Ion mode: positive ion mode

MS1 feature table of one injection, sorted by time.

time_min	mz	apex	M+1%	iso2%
10.58	204.124	5.7e3	-	-
10.58	879.736	5.7e3	53	-
10.58	177.114	5.5e3	-	-
10.58	191.128	5.5e3	-	-
10.58	561.413	4.4e3	-	-
10.58	316.928	4.2e3	-	-
10.58	605.436	4.1e3	-	-
10.59	217.107	2.0e4	-	-
10.59	532.385	9.6e3	-	-
10.59	620.435	9.3e3	34	-
10.59	110.071	9.0e3	-	-
10.59	664.465	6.0e3	-	-
10.59	488.356	5.6e3	-	-
10.59	206.139	5.5e3	-	-
10.59	213.116	4.8e3	-	-
10.59	190.107	4.4e3	-	-
10.59	741.537	2.5e4	-	-
10.59	666.481	1.7e4	-	-
10.59	854.565	1.5e4	-	-
10.59	723.483	1.5e4	-	-
10.59	897.540	4.9e3	-	-
10.60	721.474	2.6e4	-	-
10.60	858.585	2.0e4	-	-
10.60	818.594	1.9e4	-	-
10.60	771.502	1.0e4	-	-
10.60	884.599	9.0e3	-	-
10.60	783.072	6.8e3	-	-
10.60	273.917	3.0e4	-	-
10.60	494.809	2.9e4	-	-
10.60	802.521	2.9e4	51	-
10.60	751.045	2.2e4	118	-
10.60	385.903	2.2e4	-	-
10.60	458.853	2.1e4	-	-
10.60	791.049	1.8e4	-	-
10.60	362.886	1.8e4	-	-
10.60	476.746	1.8e4	-	-
10.60	328.898	1.7e4	-	-
10.60	392.282	1.6e4	-	-
10.60	856.569	1.6e4	44	-
10.60	894.540	1.5e4	-	-
10.60	799.519	1.2e4	-	-
10.60	361.272	1.2e4	-	-
10.60	594.485	1.2e4	-	-
10.60	797.629	1.1e4	-	-
10.60	763.058	1.1e4	-	-
10.60	866.516	1.1e4	42	-
10.60	800.520	1.0e4	-	-
10.60	972.473	1.0e4	-	-
10.60	716.518	7.7e3	-	-
10.60	738.530	5.9e3	-	-
10.61	773.615	2.8e4	-	-
10.61	464.744	2.6e4	45	-
10.61	476.311	2.6e4	-	-
10.61	390.772	2.6e4	61	-
10.61	404.787	2.5e4	-	-
10.61	385.281	2.4e4	-	-
10.61	405.792	2.2e4	53	-
10.61	575.501	2.1e4	38	-
10.61	771.613	2.0e4	-	-
10.61	380.272	2.0e4	-	-
10.61	763.608	2.0e4	-	-
10.61	815.642	2.0e4	-	-
10.61	403.775	1.9e4	53	-
10.61	337.204	1.8e4	-	-
10.61	143.981	1.8e4	-	-
10.61	423.768	1.8e4	-	-
10.61	603.531	1.8e4	35	-
10.61	416.781	1.7e4	-	-
10.61	477.758	1.6e4	-	-
10.61	331.844	1.6e4	-	-
10.61	577.515	1.5e4	-	-
10.61	605.552	1.4e4	-	-
10.61	422.761	1.4e4	48	-
10.61	336.220	1.4e4	-	-
10.61	472.724	1.2e4	-	-
10.61	544.343	1.1e4	-	-
10.61	360.222	1.1e4	-	-
10.61	142.984	1.1e4	-	-
10.61	234.886	1.1e4	-	-
10.61	383.783	1.1e4	-	-
10.61	473.726	1.1e4	-	-
10.61	394.748	1.0e4	-	-
10.61	690.554	1.0e4	-	-
10.61	528.721	1.0e4	-	-
10.61	478.763	1.0e4	-	-
10.61	223.987	9.4e3	-	-
10.61	384.290	9.3e3	-	-
10.61	422.230	9.2e3	-	-
10.61	382.240	9.1e3	-	-
10.61	424.275	8.9e3	-	-
10.61	702.551	8.6e3	-	-
10.61	492.344	8.5e3	-	-
10.61	456.757	8.1e3	-	-
10.61	293.180	7.9e3	-	-
10.61	532.378	7.8e3	-	-
10.61	800.642	7.7e3	-	-
10.61	599.497	7.6e3	-	-
10.61	436.780	7.1e3	-	-
10.61	445.824	7.1e3	-	-
10.61	701.548	6.8e3	-	-
